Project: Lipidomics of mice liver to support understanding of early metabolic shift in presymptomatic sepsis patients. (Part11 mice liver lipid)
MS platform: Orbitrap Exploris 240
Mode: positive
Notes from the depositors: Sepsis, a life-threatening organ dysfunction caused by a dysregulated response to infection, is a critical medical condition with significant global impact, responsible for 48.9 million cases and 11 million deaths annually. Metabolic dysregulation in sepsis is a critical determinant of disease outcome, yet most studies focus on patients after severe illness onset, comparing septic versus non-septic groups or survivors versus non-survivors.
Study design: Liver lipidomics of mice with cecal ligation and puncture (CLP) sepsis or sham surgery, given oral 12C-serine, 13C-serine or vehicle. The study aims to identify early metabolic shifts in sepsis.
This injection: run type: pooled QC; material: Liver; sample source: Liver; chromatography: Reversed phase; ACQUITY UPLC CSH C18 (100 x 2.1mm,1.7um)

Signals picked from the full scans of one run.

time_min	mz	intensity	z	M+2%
4.24	730.245	7.1e6	1	50
4.34	762.180	9.0e7	1	59
4.35	822.147	4.5e6	1	73
4.36	790.211	1.7e7	1	62
4.40	667.176	4.6e6	1	50
4.45	552.197	9.0e7	1	34
4.45	371.101	1.4e7	1	18
4.45	445.120	5.9e6	1	25
4.55	612.163	2.6e8	1	43
4.55	595.137	1.2e7	1	40
4.55	640.195	8.2e6	1	43
4.69	552.197	2.7e7	1	30
4.72	818.280	2.0e7	1	64
4.72	799.160	1.3e7	1	-
4.73	202.078	4.3e7	1	-
4.73	797.161	1.7e7	-	-
4.73	445.120	1.3e7	1	29
4.73	359.028	8.0e6	-	-
4.73	223.063	7.1e6	-	-
4.73	429.089	5.0e6	-	-
4.74	776.232	3.2e9	1	60
4.74	832.295	4.1e7	1	70
4.74	741.195	4.0e7	-	-
4.74	742.196	3.6e7	1	38
4.74	371.101	2.1e7	1	19
4.74	781.187	1.5e7	1	73
4.74	798.162	1.4e7	-	-
4.74	777.158	1.2e7	-	-
4.74	355.070	1.2e7	1	17
4.74	299.062	1.1e7	1	17
4.74	778.155	1.1e7	-	-
4.74	285.010	6.7e6	-	-
4.74	777.111	5.9e6	1	-
4.74	389.112	5.6e6	-	-
4.74	803.245	5.3e6	-	-
4.74	519.139	5.2e6	-	-
4.74	297.082	5.0e6	-	-
4.74	225.043	4.9e6	-	-
4.75	203.086	1.0e7	-	-
4.75	503.107	5.4e6	1	-
4.77	804.263	1.2e8	1	58
4.79	670.468	6.5e6	-	-
4.79	726.530	5.5e6	-	-
4.84	552.197	1.6e7	1	33
4.91	762.180	1.6e8	1	58
4.91	790.211	1.6e7	1	57
4.91	745.154	5.9e6	1	73
4.94	836.199	8.2e6	1	70
4.98	519.139	4.6e6	1	32
5.06	804.554	4.5e6	1	16
5.23	686.182	1.5e7	1	49
5.23	669.155	5.1e6	1	46
5.25	780.553	2.3e7	1	14
5.28	762.180	1.1e8	1	59
5.28	767.135	7.6e6	1	60
5.28	783.109	7.1e6	1	64
5.29	790.211	3.2e7	1	58
5.29	804.226	8.8e6	1	61
5.29	818.242	5.5e6	1	55
5.31	612.200	4.8e6	1	41
5.33	804.553	1.8e7	1	15
5.36	854.569	8.1e6	1	18
5.40	698.273	1.7e7	1	49
5.40	912.197	9.5e6	1	81
5.40	202.078	5.0e6	1	-
5.41	670.242	4.6e8	1	46
5.41	593.158	1.3e7	1	38
5.44	716.229	5.3e6	1	49
5.51	876.560	5.5e6	1	15
5.53	762.180	2.2e7	1	58
5.53	790.212	1.6e7	1	58
5.64	912.197	1.3e7	1	72
5.65	940.228	1.2e7	1	80
5.65	612.200	6.3e6	1	41
5.66	830.569	5.7e7	1	16
5.69	762.507	5.9e6	1	13
5.72	780.554	2.3e7	1	14
5.73	686.182	1.7e8	1	52
5.73	742.244	1.4e7	1	48
5.73	730.538	1.0e7	1	12
5.75	836.199	1.2e7	1	71
5.75	864.230	5.8e6	1	70
5.76	804.553	6.7e6	1	-
5.76	714.214	4.9e6	1	48
5.81	912.197	2.1e7	1	74
5.82	940.228	1.2e7	1	79
5.82	968.260	6.7e6	1	82
5.86	626.215	1.3e8	1	44
5.86	654.247	1.1e7	1	42
5.86	371.101	5.8e6	1	21
5.95	762.180	2.4e7	1	57
5.96	756.554	7.9e7	1	13
5.96	790.212	1.1e7	1	60
6.05	806.569	8.9e7	1	15
6.05	780.554	3.3e7	1	14
6.05	702.214	2.1e7	1	46
6.05	685.187	9.5e6	-	-
6.05	788.522	8.0e6	1	17
6.05	595.136	6.1e6	-	-
6.06	686.186	8.0e6	1	34
6.11	895.301	8.6e6	-	-
6.11	738.508	4.8e6	1	-
6.12	892.298	2.1e7	1	65
6.12	355.070	1.1e7	1	26
6.13	850.251	2.5e9	1	68
6.13	906.313	5.3e7	1	70
6.13	202.078	2.9e7	1	-
6.13	299.062	8.7e6	1	15
6.13	359.029	6.5e6	1	-
6.13	371.101	5.9e6	-	-
6.13	285.009	4.8e6	-	-
6.14	878.282	1.1e8	1	73
6.14	815.214	2.2e7	-	-
6.14	816.213	2.0e7	1	33
6.14	871.180	1.3e7	1	86
6.14	203.086	7.2e6	-	-
6.14	877.262	5.9e6	-	-
6.14	896.298	4.6e6	-	-
6.15	268.978	5.9e6	-	-
6.15	445.120	5.5e6	1	30
6.24	626.216	2.3e7	1	41
6.26	730.245	3.0e7	1	51
6.27	744.260	7.2e6	1	54
6.28	702.214	1.0e8	1	50
6.28	685.187	2.5e7	1	47
6.28	595.137	2.0e7	1	42
6.29	723.143	7.1e6	-	-
6.30	782.569	2.1e8	1	14
6.30	804.551	5.8e6	1	-
6.30	698.499	4.8e6	1	14
6.32	836.199	1.7e7	1	63
6.32	768.554	4.7e6	1	15
6.34	864.228	4.9e6	1	72
6.44	626.216	1.4e7	1	37
6.51	728.229	1.0e7	1	-
6.52	702.213	3.8e8	1	50
6.52	595.137	6.6e7	1	38
6.52	730.245	6.4e7	1	51
6.52	685.187	1.9e7	1	50
6.52	723.143	1.4e7	1	53
6.52	651.145	5.5e6	-	-
6.52	579.106	4.8e6	1	38
6.53	667.177	3.2e7	1	44
6.53	707.169	1.9e7	1	50
6.53	744.260	1.6e7	1	52
6.53	758.276	6.8e6	1	45
6.53	563.074	5.6e6	-	-
6.59	756.554	8.1e7	1	12
6.59	369.352	5.0e6	-	-
6.60	744.554	3.4e7	1	13
6.60	794.569	5.5e6	1	20
6.63	764.522	8.6e6	1	18
6.69	703.575	6.1e7	1	13
6.72	844.525	1.1e7	-	-
6.72	830.558	6.3e6	1	-
6.74	836.198	4.7e6	1	68
6.76	806.569	2.1e9	1	16
6.76	740.522	2.0e7	1	17
6.76	202.078	1.3e7	1	-
6.78	828.551	3.7e7	1	-
6.81	845.528	5.1e6	1	21
6.82	770.570	9.0e6	1	-
6.85	912.197	5.9e6	1	74
6.97	832.585	1.7e8	1	16
6.97	854.567	7.6e6	1	16
6.98	836.544	9.1e6	1	19
7.14	744.260	3.9e8	1	54
7.14	667.177	4.9e6	1	51
7.16	772.292	2.6e7	1	59
7.19	732.554	5.0e7	1	11
7.19	760.200	6.2e6	1	61
7.20	536.165	1.2e7	1	32
7.23	627.535	1.2e7	1	14
7.24	904.591	7.1e7	1	18
7.24	887.564	1.6e7	1	18
7.25	202.078	1.7e7	1	-
7.27	782.569	2.2e9	1	14
7.27	764.522	4.7e8	1	14
7.27	858.599	8.4e6	-	-
7.33	804.551	2.6e7	1	-
7.34	820.524	7.5e6	1	20
7.34	786.504	5.2e6	-	-
7.44	831.570	4.5e6	-	-
7.46	880.261	1.9e7	1	68
7.46	908.293	1.0e7	1	72
7.46	894.277	6.2e6	1	76
7.46	816.262	5.2e6	1	54
7.47	760.201	6.9e7	1	57
7.47	852.230	6.7e7	1	66
7.47	830.567	1.0e7	-	-
7.47	817.193	8.2e6	1	63
7.48	808.585	3.2e8	1	15
7.48	686.219	4.5e6	1	48
7.49	820.584	8.3e6	1	19
7.50	812.545	1.5e7	1	-
7.50	836.198	6.5e6	1	67
7.51	790.537	1.0e8	1	14
7.56	202.078	1.9e7	1	-
7.57	758.569	3.6e9	1	13
7.58	203.086	5.1e6	-	-
7.58	769.556	5.0e6	2	-
7.60	1156.828	5.0e6	-	-
7.61	669.154	7.5e6	1	49
7.62	780.551	3.7e7	1	-
7.63	776.232	5.6e7	1	60
7.63	741.195	3.6e7	1	53
7.63	796.525	9.7e6	1	16
7.68	804.263	1.1e7	1	55
7.79	700.234	1.1e8	1	51
7.81	807.570	1.2e7	-	-
7.81	852.230	6.0e6	1	68
7.81	822.540	5.5e6	1	-
7.82	784.585	4.8e8	1	14
7.82	820.585	1.8e7	1	15
7.82	728.266	6.0e6	1	48
7.83	740.522	1.4e8	1	13
7.83	834.600	9.6e6	1	15
7.84	806.567	2.2e7	-	-
7.97	953.302	7.7e7	-	-
7.97	955.300	4.0e7	1	-
7.98	945.199	8.5e6	-	-
7.99	980.332	5.1e7	1	87
7.99	969.318	7.6e6	1	27
7.99	355.070	6.9e6	-	-
8.00	924.270	1.8e9	1	79
8.00	925.148	1.2e7	1	53
8.00	890.233	8.9e6	1	55
8.00	957.298	8.8e6	1	16
8.00	947.197	8.3e6	1	39
8.00	299.062	6.2e6	1	-
8.01	952.301	8.8e7	-	-
8.01	966.316	1.7e7	1	75
8.01	743.174	9.4e6	1	63
8.01	946.201	8.5e6	-	-
8.01	815.214	7.9e6	1	52
8.01	853.250	7.5e6	-	-
8.01	359.029	6.0e6	-	-
8.02	954.300	6.8e7	-	-
8.02	850.251	2.4e7	1	-
8.03	202.078	2.4e7	1	-
8.03	924.173	8.1e6	1	82
8.03	203.086	5.9e6	-	-
8.05	889.232	9.4e6	-	-
8.08	766.538	6.6e7	1	13
8.08	796.584	6.1e6	1	-
8.12	753.613	4.0e7	1	12
8.13	852.230	6.9e7	1	69
8.13	880.261	3.2e7	1	66
8.13	908.293	2.4e7	1	67
8.13	817.192	9.7e6	1	69
8.13	873.159	7.6e6	1	67
8.14	894.277	1.1e7	1	71
8.14	857.185	9.4e6	1	67
8.15	808.585	2.1e7	1	-
8.15	810.600	1.8e7	1	13
8.17	716.522	6.6e7	1	11
8.19	784.585	1.7e8	1	13
8.19	746.569	8.5e6	1	13
8.20	806.567	7.3e6	1	-
8.25	776.232	1.2e7	1	63
8.26	804.264	6.2e6	1	54
8.32	700.234	6.5e6	1	45
8.41	796.585	1.3e7	1	13
8.43	742.538	3.1e7	1	13
8.43	772.585	7.3e6	1	13
8.44	811.604	7.3e6	1	-
8.44	638.270	4.9e6	1	37
8.64	954.153	6.4e6	1	84
8.69	700.234	4.6e6	1	44
8.77	772.585	1.4e7	1	13
8.90	1104.171	8.5e6	1	102
8.94	724.528	5.8e6	1	12
8.95	810.601	9.4e6	1	15
8.99	834.600	3.5e8	1	16
8.99	856.582	1.6e7	1	16
9.00	872.556	4.6e6	1	25
9.01	892.213	4.5e6	1	47
9.02	928.248	5.3e6	1	28
9.02	891.212	4.8e6	-	-
9.05	1044.203	5.4e6	1	94
9.09	734.569	4.9e7	1	12
9.09	860.616	5.2e6	1	18
9.33	810.601	6.0e6	1	-
9.40	682.541	6.0e6	1	-
9.41	782.567	2.5e7	1	14
9.42	760.585	5.5e8	1	13
9.42	798.541	6.1e6	1	19
9.47	202.078	6.6e6	-	-
9.49	818.279	2.6e8	1	62
9.49	846.310	1.1e7	1	65
9.49	955.282	5.0e6	-	-
9.50	926.251	9.8e6	1	82
9.52	954.281	5.0e6	-	-
9.52	922.217	4.9e6	1	72
9.53	610.184	2.1e7	1	40
9.60	560.502	6.1e6	1	10
9.62	538.519	1.2e7	1	8
9.62	520.509	7.2e6	1	11
9.68	1104.170	4.7e6	1	105
9.70	810.600	7.6e8	1	15
9.70	792.554	1.2e8	1	16
9.70	814.611	4.5e6	1	-
9.71	786.601	7.9e7	1	13
9.71	832.582	2.9e7	1	-
9.71	848.556	8.3e6	1	-
9.74	924.270	6.0e6	1	-
9.78	836.616	2.3e7	1	18
9.79	950.249	5.2e6	1	76
9.80	894.186	8.2e7	1	75
9.81	922.217	2.9e7	1	72
9.81	834.220	2.9e7	1	68
9.82	936.233	7.2e6	1	79
9.82	915.116	4.6e6	1	82
10.06	202.078	6.6e6	-	-
10.08	786.600	1.0e9	1	13
10.08	808.582	3.6e7	1	-
10.08	824.556	1.0e7	1	19
10.12	984.236	2.4e7	1	82
10.13	1012.267	6.2e6	1	86
10.18	812.616	1.8e7	1	-
10.25	1044.204	2.1e7	1	98
10.36	774.253	5.3e7	1	61
10.36	862.251	2.0e7	1	66
10.36	876.266	4.9e6	-	-
10.36	877.267	4.6e6	1	38
10.38	834.220	1.4e8	1	69
10.39	817.193	1.1e7	-	-
10.40	818.194	9.5e6	-	-
10.40	819.192	8.6e6	1	28
10.42	790.536	9.1e6	-	-
10.42	848.616	4.7e6	-	-
10.43	1030.318	1.4e7	-	-
10.43	227.449	9.1e6	-	-
10.43	964.252	5.4e6	-	-
10.44	202.078	1.9e7	-	-
10.46	998.289	1.2e9	1	89
10.46	768.554	2.4e8	1	14
10.46	999.181	6.1e6	1	-
10.46	1019.217	6.1e6	-	-
10.47	1041.337	1.2e7	1	49
10.47	1040.335	1.1e7	-	-
10.47	999.152	7.8e6	1	53
10.47	1020.219	6.4e6	1	65
10.47	963.252	6.0e6	-	-
10.47	965.250	4.8e6	1	47
10.47	299.062	4.5e6	1	-
10.48	1054.351	3.5e7	1	94
10.48	359.029	5.0e6	1	17
10.48	999.399	5.0e6	1	-
10.49	736.543	6.4e7	1	15
10.49	1026.320	5.0e7	1	81
10.49	1031.317	6.9e6	-	-
10.50	663.454	2.5e7	1	13
10.51	708.512	2.1e7	1	12
10.52	722.528	8.4e6	1	13
10.53	680.480	1.6e7	1	-
10.54	685.435	4.7e6	1	13
10.57	794.569	5.9e6	1	15
10.66	984.237	1.8e7	1	91
10.84	634.541	2.2e7	1	11
10.85	639.496	1.9e7	1	11
10.85	655.470	1.3e7	1	15
10.85	834.220	1.2e7	1	64
10.86	662.572	1.0e7	1	11
10.89	812.616	3.4e7	1	14
10.89	744.554	2.9e7	1	14
11.14	1044.204	9.0e6	1	97
11.35	838.217	7.8e6	1	14
11.37	862.251	6.5e6	1	69
11.38	834.220	4.6e7	1	67
11.39	712.289	4.7e6	1	44
11.75	1044.204	6.4e6	1	93
12.03	1012.268	6.8e6	1	88
12.05	984.237	1.4e7	1	87
12.17	1044.204	6.4e6	1	96
12.23	684.203	1.6e7	1	51
12.50	788.616	2.5e7	1	14
12.50	920.329	8.6e6	1	72
12.51	892.298	1.8e8	1	71
12.56	758.569	1.0e7	1	-
12.56	998.289	9.5e6	1	92
12.56	786.601	8.7e6	1	-
12.56	760.584	6.4e6	-	-
12.56	810.599	6.3e6	1	21
12.56	924.270	5.2e6	1	78
12.61	908.238	1.3e7	1	75
12.69	1041.300	6.2e6	-	-
12.71	984.237	2.5e7	1	86
12.72	1040.299	6.4e6	-	-
12.73	1042.298	5.6e6	-	-
13.02	1012.268	8.1e6	1	89
13.10	610.541	3.4e7	1	10
13.10	615.496	2.3e7	1	10
13.10	631.470	8.6e6	1	14
13.10	638.572	5.5e6	1	11
13.13	774.253	5.2e7	1	59
13.13	667.176	1.9e7	1	45
13.13	757.226	1.2e7	1	66
13.17	1100.338	5.3e7	1	94
13.17	1114.353	2.0e7	1	94
